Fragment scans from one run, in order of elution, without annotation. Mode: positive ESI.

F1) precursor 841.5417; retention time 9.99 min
ions <- data.frame(mz = c(123.1169, 321.2001, 367.2919, 384.3142, 384.3524, 395.1795, 401.3580, 401.3744, 585.3761, 665.6076, 760.6116, 770.5949, 805.5963, 841.5349),
  relInt = c(1, 1, 2, 7, 1, 6, 3, 1, 12, 5, 1, 2, 1, 100))

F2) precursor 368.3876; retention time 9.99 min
ions <- data.frame(mz = c(87.0451, 101.0594, 102.0892, 200.1957, 368.3823),
  relInt = c(2, 29, 7, 17, 100))

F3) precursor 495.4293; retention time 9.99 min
ions <- data.frame(mz = c(80.0499, 95.0845, 136.1114, 414.3541, 416.3878),
  relInt = c(22, 5, 17, 20, 100))

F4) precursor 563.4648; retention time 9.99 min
ions <- data.frame(mz = c(67.0563, 69.0687, 80.0531, 81.0717, 83.0903, 95.0852, 107.0853, 173.0833, 203.1771, 281.0482, 282.2749, 282.2900, 309.2252, 318.2754, 346.1567, 392.3827, 546.2563, 563.4647),
  relInt = c(4, 7, 2, 4, 2, 11, 5, 23, 13, 37, 11, 11, 4, 32, 12, 22, 42, 100))

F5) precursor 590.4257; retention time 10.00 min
ions <- data.frame(mz = c(80.0499, 111.0424, 133.0840, 173.0791, 195.0350, 201.1167, 291.2331, 373.1820, 453.3385, 555.4157, 573.2811, 573.3892),
  relInt = c(8, 6, 3, 19, 5, 3, 8, 24, 7, 8, 100, 27))

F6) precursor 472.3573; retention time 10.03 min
ions <- data.frame(mz = c(69.0722, 80.0499, 89.0589, 95.0858, 100.1133, 107.0852, 227.1374, 253.1549, 268.1855, 335.2786, 393.3143, 393.3826, 431.3154, 431.3484, 437.4170),
  relInt = c(4, 10, 2, 3, 4, 2, 3, 6, 21, 8, 100, 9, 25, 4, 5))

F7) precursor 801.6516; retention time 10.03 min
ions <- data.frame(mz = c(268.1858, 385.3368, 393.3132, 394.3098, 665.5946, 666.5924, 666.6226, 702.6191, 753.5323, 766.5334, 771.4908, 783.6550, 784.6042, 801.6408),
  relInt = c(5, 2, 100, 3, 5, 10, 2, 2, 2, 3, 4, 2, 2, 12))

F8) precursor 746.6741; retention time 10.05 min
ions <- data.frame(mz = c(105.0696, 131.0842, 355.2987, 367.2965, 384.3267, 401.3536, 566.5157, 665.5947, 665.6552, 666.6152, 669.6222, 683.5732, 683.6074, 693.5999, 693.6290, 701.6121, 702.6052, 711.6321, 729.5847, 746.6733),
  relInt = c(2, 2, 5, 4, 38, 43, 4, 100, 4, 4, 3, 2, 23, 3, 12, 56, 2, 5, 3, 12))

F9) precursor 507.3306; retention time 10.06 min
ions <- data.frame(mz = c(60.0814, 220.1625, 262.2173, 304.2645, 342.0185, 353.2579, 430.0864, 465.3792, 489.4102, 489.4368, 507.3302),
  relInt = c(8, 22, 8, 29, 16, 13, 29, 15, 4, 19, 100))

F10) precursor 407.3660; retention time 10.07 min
ions <- data.frame(mz = c(133.0653, 175.1432, 203.1806, 407.3641),
  relInt = c(4, 19, 20, 100))

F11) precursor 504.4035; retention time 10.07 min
ions <- data.frame(mz = c(80.0495, 161.1309, 164.1155, 174.1282),
  relInt = c(100, 3, 4, 22))

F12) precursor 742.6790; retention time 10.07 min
ions <- data.frame(mz = c(105.0706, 358.3030, 358.3135, 359.3023, 359.3246, 384.3344, 385.3146, 385.3374, 401.3495, 401.3646, 544.4713, 562.4630, 562.4803, 562.5031, 640.5796, 647.6252, 647.6635, 665.5702, 665.5997, 665.6371, 683.5900, 683.6451, 706.6195, 707.5656, 707.6130, 724.5253, 724.5660, 742.6751),
  relInt = c(12, 27, 10, 24, 42, 40, 12, 18, 22, 41, 12, 33, 9, 12, 13, 10, 30, 60, 100, 24, 17, 40, 10, 14, 26, 34, 14, 36))

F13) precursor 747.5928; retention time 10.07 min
ions <- data.frame(mz = c(301.1401, 356.2973, 384.3252, 385.3287, 401.3470, 401.3616, 402.3588, 413.3626, 567.5171, 621.5195, 639.5381, 640.5733, 657.5594, 665.5878, 665.6046, 665.6188, 666.5964, 675.5302, 679.5681, 684.6100, 694.6088, 701.6163, 701.6356, 702.6130, 712.6248, 729.5936, 730.6165, 747.6026),
  relInt = c(3, 3, 25, 27, 11, 7, 22, 2, 4, 3, 6, 7, 3, 8, 3, 7, 100, 3, 3, 19, 7, 3, 3, 68, 6, 4, 2, 16))

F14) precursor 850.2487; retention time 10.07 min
ions <- data.frame(mz = c(73.0476, 147.0669, 207.0314, 221.0829, 223.0632, 266.9896, 267.0004, 281.0506, 297.0822, 339.0436, 341.0164, 355.0702, 355.1036, 371.0988, 384.3366, 402.3523, 415.0370, 429.0853, 445.1200, 463.1491, 503.1108, 519.1343, 666.5842, 679.5891, 815.1943, 815.2286, 815.2528, 850.2551),
  relInt = c(2, 6, 5, 2, 14, 2, 12, 25, 11, 4, 33, 100, 3, 62, 2, 3, 7, 27, 44, 5, 7, 10, 6, 3, 11, 5, 3, 37))

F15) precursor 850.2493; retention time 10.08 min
ions <- data.frame(mz = c(73.0473, 147.0674, 207.0337, 223.0637, 266.9991, 281.0493, 297.0836, 341.0185, 344.9724, 355.0700, 358.3114, 359.0407, 369.9301, 371.1014, 384.3212, 384.3407, 389.1047, 415.0314, 429.0852, 445.1191, 503.0949, 503.1132, 519.1450, 577.1341, 815.2137, 850.2498),
  relInt = c(4, 3, 6, 10, 16, 25, 9, 24, 2, 100, 7, 2, 3, 63, 3, 2, 3, 7, 46, 26, 4, 9, 7, 4, 15, 48))

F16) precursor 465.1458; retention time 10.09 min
ions <- data.frame(mz = c(73.0476, 74.0507, 105.0667, 107.0500, 133.0626, 134.0721, 147.0663, 148.0719, 149.0698, 165.0905, 207.0318, 208.0356, 209.0296, 210.0328, 211.0060, 324.9621, 324.9890, 325.9763, 327.9984, 341.0216, 342.0184, 343.0181, 343.0467, 344.0155, 430.3616, 432.0887, 448.1141, 448.1476),
  relInt = c(14, 9, 5, 4, 8, 5, 24, 11, 8, 5, 13, 8, 6, 7, 5, 5, 11, 5, 3, 26, 29, 48, 4, 95, 6, 100, 20, 6))

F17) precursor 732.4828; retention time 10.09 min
ions <- data.frame(mz = c(80.0492, 105.0704, 223.1033, 367.3091, 384.3263, 401.3531, 405.3465, 415.3365, 624.5360, 639.5716, 641.5727, 653.4409, 659.5663, 660.5569, 665.5917, 668.6313, 669.6058, 679.5005, 679.5788, 679.6257, 683.6091, 696.5593, 697.5232, 701.6107, 701.6492, 714.5353, 714.6184, 732.4810),
  relInt = c(53, 24, 6, 6, 56, 23, 8, 9, 22, 23, 20, 19, 8, 13, 100, 23, 31, 10, 40, 10, 66, 8, 11, 40, 19, 5, 13, 24))

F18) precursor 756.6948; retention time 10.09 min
ions <- data.frame(mz = c(74.0982, 100.1148, 105.0726, 117.0666, 267.2059, 358.3084, 375.3367, 375.3512, 384.3257, 384.3436, 393.3439, 401.3509, 409.3326, 411.3596, 639.5855, 657.5943, 665.5925, 703.5270, 721.5562, 721.5884, 739.6118),
  relInt = c(3, 14, 5, 2, 5, 36, 9, 10, 20, 3, 6, 30, 3, 6, 100, 57, 10, 5, 3, 8, 8))

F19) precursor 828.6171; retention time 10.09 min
ions <- data.frame(mz = c(167.1061, 223.2035, 225.1597, 319.2207, 331.1723, 331.2250, 358.2993, 407.3181, 443.3154, 461.3235, 725.5541, 743.5485, 743.5747, 761.5411, 761.5755, 761.6182, 775.6035, 828.6096),
  relInt = c(2, 2, 2, 12, 1, 4, 2, 7, 21, 36, 16, 8, 8, 10, 9, 1, 5, 100))

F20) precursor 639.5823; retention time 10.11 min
ions <- data.frame(mz = c(100.1120, 101.1156, 105.0697, 117.1384, 338.3419, 339.3412, 355.3680, 356.3617, 356.3763, 357.3744, 358.3111, 365.3564, 366.3635, 375.3348, 381.3846, 381.4069, 382.3855, 383.3959, 384.3198, 384.3438, 401.3418, 401.3576, 598.4199, 619.5836, 619.6170, 621.5672, 621.6202, 639.5747),
  relInt = c(9, 4, 5, 3, 8, 5, 22, 4, 4, 4, 21, 3, 3, 10, 17, 3, 14, 10, 10, 3, 4, 5, 4, 3, 10, 4, 100, 18))

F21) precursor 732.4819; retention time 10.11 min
ions <- data.frame(mz = c(80.0505, 80.0590, 105.0715, 355.3643, 358.3033, 364.3576, 381.3628, 384.3310, 388.3350, 401.3509, 635.4276, 642.5631, 653.4378, 665.5933, 669.5872, 669.6562, 679.5428, 679.5750, 679.6183, 683.6204, 697.5009, 697.5587, 697.6090, 701.6217, 714.5404, 714.6096, 715.5627, 732.4769),
  relInt = c(35, 6, 15, 22, 9, 9, 13, 29, 20, 33, 12, 9, 40, 100, 16, 9, 9, 9, 6, 34, 6, 9, 21, 49, 40, 14, 12, 26))

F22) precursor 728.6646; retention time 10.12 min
ions <- data.frame(mz = c(355.3081, 367.3081, 384.3259, 401.3530, 647.6105, 665.5935, 666.5931, 674.5738, 683.5955, 705.5835, 705.6110, 710.6013, 728.6576),
  relInt = c(2, 3, 40, 27, 3, 100, 4, 3, 35, 23, 15, 4, 10))

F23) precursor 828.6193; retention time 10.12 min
ions <- data.frame(mz = c(123.0764, 125.0947, 213.1667, 265.1882, 319.2301, 355.3067, 355.3537, 375.2997, 384.2882, 384.3287, 407.2768, 407.2936, 407.3209, 425.2975, 443.2912, 443.3165, 461.2937, 461.3240, 479.3179, 479.3333, 665.5986, 743.5239, 743.5597, 743.5928, 761.5221, 761.5468, 761.5748, 828.6164),
  relInt = c(2, 5, 2, 3, 7, 8, 3, 3, 4, 7, 2, 3, 3, 6, 2, 16, 9, 66, 2, 6, 17, 12, 6, 4, 6, 18, 6, 100))

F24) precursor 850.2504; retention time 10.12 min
ions <- data.frame(mz = c(207.0301, 223.0663, 267.0063, 281.0514, 297.0791, 341.0078, 341.0279, 355.0703, 371.0971, 371.1143, 415.0246, 429.0778, 429.0914, 429.1041, 445.1098, 445.1448, 461.3227, 461.3531, 503.1011, 815.2027, 815.2156, 850.2418),
  relInt = c(4, 2, 21, 46, 27, 15, 17, 100, 45, 8, 11, 6, 8, 38, 50, 16, 14, 12, 18, 15, 12, 45))

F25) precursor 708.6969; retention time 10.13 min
ions <- data.frame(mz = c(86.0998, 100.1117, 381.3791, 645.5882, 645.6281, 645.6795, 663.6221, 663.6574, 672.5358),
  relInt = c(4, 5, 24, 15, 100, 10, 31, 7, 2))

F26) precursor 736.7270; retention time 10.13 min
ions <- data.frame(mz = c(381.3837, 619.6091, 637.6135, 637.6311, 637.6584, 663.6415, 677.4163, 701.6027, 708.5692, 708.6149, 718.5165),
  relInt = c(16, 99, 10, 38, 5, 15, 16, 11, 16, 100, 21))

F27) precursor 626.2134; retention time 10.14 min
ions <- data.frame(mz = c(73.0493, 109.1071, 123.1164, 149.1349, 223.0652, 261.2195, 266.9994, 281.0513, 295.2295, 311.2658, 313.2878, 335.2563, 339.2886, 341.0196, 355.0663, 371.0982, 371.1184, 429.0868, 573.4902, 585.4086, 590.5243, 590.5630, 591.3785, 591.5065, 608.5100, 608.5515, 608.5850, 618.4665),
  relInt = c(5, 4, 7, 10, 16, 8, 27, 35, 5, 9, 9, 13, 7, 5, 60, 17, 15, 20, 100, 7, 62, 7, 10, 86, 5, 32, 7, 10))

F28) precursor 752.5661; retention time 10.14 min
ions <- data.frame(mz = c(201.1595, 257.2266, 274.2524, 295.2234, 362.3195, 477.4073, 536.4840, 554.4802, 554.5158, 572.4941, 572.5114, 590.5099, 671.5582, 692.4517, 699.5230, 705.5521, 705.5894, 705.6602, 707.5544, 707.6108, 717.5817, 734.5443, 734.5718, 735.3713, 735.5706, 735.5981, 752.5564),
  relInt = c(5, 3, 6, 3, 4, 3, 4, 9, 3, 10, 8, 2, 4, 2, 3, 17, 100, 7, 4, 4, 11, 3, 19, 3, 11, 3, 11))

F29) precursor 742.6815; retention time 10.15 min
ions <- data.frame(mz = c(355.2982, 384.3238, 401.3547, 661.5559, 665.6005, 683.6096, 688.5955, 689.5336, 689.5651, 706.6345, 707.5753, 725.5943, 742.6777),
  relInt = c(5, 35, 27, 3, 100, 67, 2, 2, 3, 6, 10, 42, 4))

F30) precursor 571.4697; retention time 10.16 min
ions <- data.frame(mz = c(81.0678, 107.0428, 107.0889, 123.1184, 181.0775, 411.3573, 504.4359, 536.4400, 553.4692, 553.5212),
  relInt = c(6, 2, 3, 4, 2, 100, 9, 2, 26, 5))

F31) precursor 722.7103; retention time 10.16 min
ions <- data.frame(mz = c(364.3443, 381.3833, 381.4072, 411.3364, 411.3648, 411.3822, 645.5995, 645.6426, 645.6707, 663.5954, 663.6393, 663.6754, 669.6021, 687.4600, 687.5726, 687.6322),
  relInt = c(11, 39, 2, 13, 7, 17, 33, 100, 3, 9, 90, 9, 47, 3, 21, 12))

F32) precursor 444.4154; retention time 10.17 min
ions <- data.frame(mz = c(71.0847, 73.0288, 81.0734, 94.0644, 136.1108, 164.1111, 185.1120, 205.1100, 213.1293, 360.3228, 371.2268, 402.3739, 444.4131),
  relInt = c(5, 4, 3, 10, 2, 5, 10, 7, 3, 100, 12, 50, 54))

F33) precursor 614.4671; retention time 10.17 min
ions <- data.frame(mz = c(80.0517, 83.0892, 121.1029, 163.0778, 178.1539, 203.1794, 217.1952, 227.1937, 248.2006, 280.2262, 284.3007, 290.2352, 290.2484, 299.2576, 332.2941, 339.1902, 411.3683, 516.4906, 516.5090, 535.4222, 561.4917, 564.5376, 578.5278, 578.5537, 579.4644, 579.4905, 596.4382, 596.5468),
  relInt = c(17, 4, 5, 8, 9, 4, 7, 16, 22, 29, 21, 8, 24, 25, 81, 23, 9, 7, 7, 100, 20, 11, 30, 39, 17, 19, 42, 23))

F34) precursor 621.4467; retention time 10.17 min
ions <- data.frame(mz = c(95.0846, 105.0349, 338.3444, 396.3591, 586.4372, 586.4706, 604.4510, 604.4902, 621.4431),
  relInt = c(1, 1, 1, 1, 4, 3, 10, 4, 100))

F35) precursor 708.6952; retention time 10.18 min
ions <- data.frame(mz = c(100.1111, 117.1374, 364.3493, 381.3766, 381.4081, 407.3618, 645.5980, 645.6295, 645.6574, 655.4406, 663.6021, 663.6331, 663.6725, 690.5428, 705.5284, 705.5870),
  relInt = c(2, 3, 12, 21, 2, 3, 9, 37, 2, 2, 2, 29, 5, 5, 7, 100))

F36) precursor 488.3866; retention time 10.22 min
ions <- data.frame(mz = c(67.0555, 69.0719, 73.0293, 80.0512, 81.0722, 83.0856, 121.0657, 121.1020, 139.1496, 177.1248, 409.3606),
  relInt = c(2, 7, 3, 100, 4, 11, 4, 4, 2, 7, 14))

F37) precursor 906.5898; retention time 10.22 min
ions <- data.frame(mz = c(125.0980, 149.0963, 235.1580, 293.2060, 397.3666, 399.2569, 431.2775, 481.3115, 499.3393, 605.4165, 623.4275, 623.4533, 623.4747, 655.4426, 673.4385, 673.4685, 771.4977, 789.4921, 790.0367, 821.4984, 821.5350, 839.4969, 839.5179, 839.5462, 853.6427, 871.5487, 871.7060, 906.5916),
  relInt = c(3, 2, 3, 4, 4, 3, 6, 14, 2, 6, 30, 2, 4, 7, 4, 8, 14, 72, 2, 4, 10, 2, 11, 12, 6, 11, 2, 100))

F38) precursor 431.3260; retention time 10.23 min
ions <- data.frame(mz = c(165.0569),
  relInt = c(100))

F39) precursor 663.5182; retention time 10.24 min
ions <- data.frame(mz = c(100.1135, 364.3512, 381.3817, 645.6240),
  relInt = c(7, 8, 43, 100))

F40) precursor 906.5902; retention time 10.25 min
ions <- data.frame(mz = c(149.0960, 195.1379, 293.2116, 399.2429, 429.2910, 431.2830, 481.3154, 481.3377, 497.3213, 605.4266, 623.4294, 655.4594, 665.3767, 673.4604, 673.4797, 705.4978, 771.4835, 789.4124, 789.4858, 789.5585, 803.4926, 821.4999, 821.5521, 839.5291, 871.5318, 871.5634, 871.6135, 906.5924),
  relInt = c(3, 5, 2, 2, 3, 3, 7, 4, 2, 9, 31, 6, 2, 6, 2, 2, 6, 2, 59, 2, 4, 7, 2, 16, 2, 4, 5, 100))

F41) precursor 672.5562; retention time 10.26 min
ions <- data.frame(mz = c(95.0879, 149.1441, 165.0891, 203.1035, 282.2701, 372.3180, 373.3130, 373.3341, 384.3177, 384.3325, 385.3229, 390.3602, 401.3497, 402.3498, 402.3679, 427.3507, 429.3634, 609.4601, 609.4885, 609.5103, 618.5739, 619.5424, 636.5570, 636.5962, 654.5676, 654.5992),
  relInt = c(2, 3, 20, 2, 7, 12, 2, 16, 3, 5, 16, 13, 11, 4, 3, 7, 7, 6, 34, 4, 15, 3, 16, 12, 19, 100))

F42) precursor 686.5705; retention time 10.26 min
ions <- data.frame(mz = c(105.0696, 165.0909, 258.2265, 355.2995, 356.2991, 384.3253, 385.3279, 386.3147, 386.3423, 387.3320, 387.3487, 387.3715, 401.3503, 402.3644, 403.3664, 404.3687, 427.3521, 429.3795, 545.4347, 545.4583, 609.4648, 609.4889, 654.6102, 668.5386, 668.6085, 669.5996, 669.6327, 686.5742),
  relInt = c(7, 6, 2, 3, 7, 15, 20, 3, 57, 6, 18, 5, 16, 12, 18, 15, 3, 2, 5, 5, 3, 8, 3, 3, 100, 9, 34, 6))

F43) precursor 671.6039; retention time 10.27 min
ions <- data.frame(mz = c(105.0712, 131.0884, 372.3253, 384.3282, 386.3403, 389.3541, 389.3813, 401.3508, 563.5204, 574.4634, 581.5350, 599.5286, 609.3495, 609.4825, 635.5843, 653.5889, 671.5950),
  relInt = c(4, 4, 42, 25, 5, 14, 3, 20, 2, 2, 4, 2, 3, 3, 12, 100, 26))

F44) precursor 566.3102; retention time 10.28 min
ions <- data.frame(mz = c(83.0870, 107.0504, 119.0889, 133.0652, 157.0654, 163.0778, 278.2787, 422.4117, 524.4987, 531.4455, 566.3027),
  relInt = c(5, 14, 10, 3, 4, 19, 5, 12, 7, 28, 100))

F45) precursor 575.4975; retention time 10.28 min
ions <- data.frame(mz = c(93.0713, 133.0799, 558.4175, 575.5024),
  relInt = c(1, 1, 3, 100))

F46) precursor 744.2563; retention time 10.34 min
ions <- data.frame(mz = c(73.0477, 111.1151, 266.9872, 276.2655, 281.0561, 297.0921, 314.2731, 314.2994, 341.0187, 355.0731, 358.3001, 371.0999, 384.3246, 386.3255, 403.3578, 411.3554, 429.0882, 429.1181, 546.4899, 564.4720, 564.4960, 667.1870, 667.6066, 667.6376, 685.6495, 726.5406, 726.5704),
  relInt = c(10, 3, 12, 49, 12, 13, 13, 9, 77, 88, 14, 26, 53, 44, 5, 20, 100, 5, 46, 44, 18, 26, 45, 6, 49, 43, 63))

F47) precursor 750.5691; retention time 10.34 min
ions <- data.frame(mz = c(264.2638, 282.2809, 288.2507, 300.2875, 423.3676, 552.4964, 561.4782, 570.4957, 570.5140, 571.5276, 588.5142, 589.5074, 733.5790, 750.5636),
  relInt = c(6, 8, 4, 3, 2, 18, 3, 28, 37, 5, 100, 2, 11, 66))

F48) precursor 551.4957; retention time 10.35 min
ions <- data.frame(mz = c(95.0881, 107.0460, 133.0657, 147.0787, 149.1348, 163.0785, 175.1453, 177.0910, 274.2797, 309.2392, 325.1501, 533.4517, 533.4827, 534.4887, 549.7336, 551.4932),
  relInt = c(4, 5, 9, 2, 6, 7, 2, 2, 2, 2, 1, 4, 3, 4, 3, 100))

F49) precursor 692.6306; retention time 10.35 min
ions <- data.frame(mz = c(80.0497, 81.0731, 85.1042, 109.1098, 111.1173, 121.0656, 147.0833, 175.1117, 175.1491, 179.1873, 184.0745, 221.2239, 257.1963, 383.4063, 411.3550, 512.4850),
  relInt = c(10, 4, 3, 4, 2, 19, 19, 3, 6, 3, 8, 3, 11, 9, 100, 5))

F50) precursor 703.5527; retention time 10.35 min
ions <- data.frame(mz = c(105.0720, 356.3059, 358.3111, 384.3246, 385.3276, 386.3354, 387.3419, 387.3565, 401.3493, 402.3529, 403.3590, 640.5810, 667.6035, 668.6171, 685.6096, 686.6140, 686.6450, 703.5491),
  relInt = c(2, 3, 2, 10, 19, 20, 6, 2, 9, 16, 11, 6, 100, 35, 25, 6, 3, 3))

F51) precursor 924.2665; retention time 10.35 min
ions <- data.frame(mz = c(147.0678, 207.0283, 207.0376, 221.0786, 221.0905, 223.0635, 266.9982, 281.0511, 297.0787, 297.0909, 341.0157, 355.0667, 371.0992, 389.1228, 429.0874, 445.1188, 503.0783, 503.1054, 519.1348, 593.1534, 754.5285, 754.5544, 889.2004, 889.2299, 889.2540, 889.2838),
  relInt = c(2, 3, 5, 3, 2, 10, 16, 24, 2, 3, 26, 90, 100, 7, 98, 67, 3, 16, 5, 4, 16, 8, 11, 23, 5, 2))

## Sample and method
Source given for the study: unidentified soil organisms
Instrument: TripleTOF 5600
Sample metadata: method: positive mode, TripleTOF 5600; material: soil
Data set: Nitrogen deposition soil samples
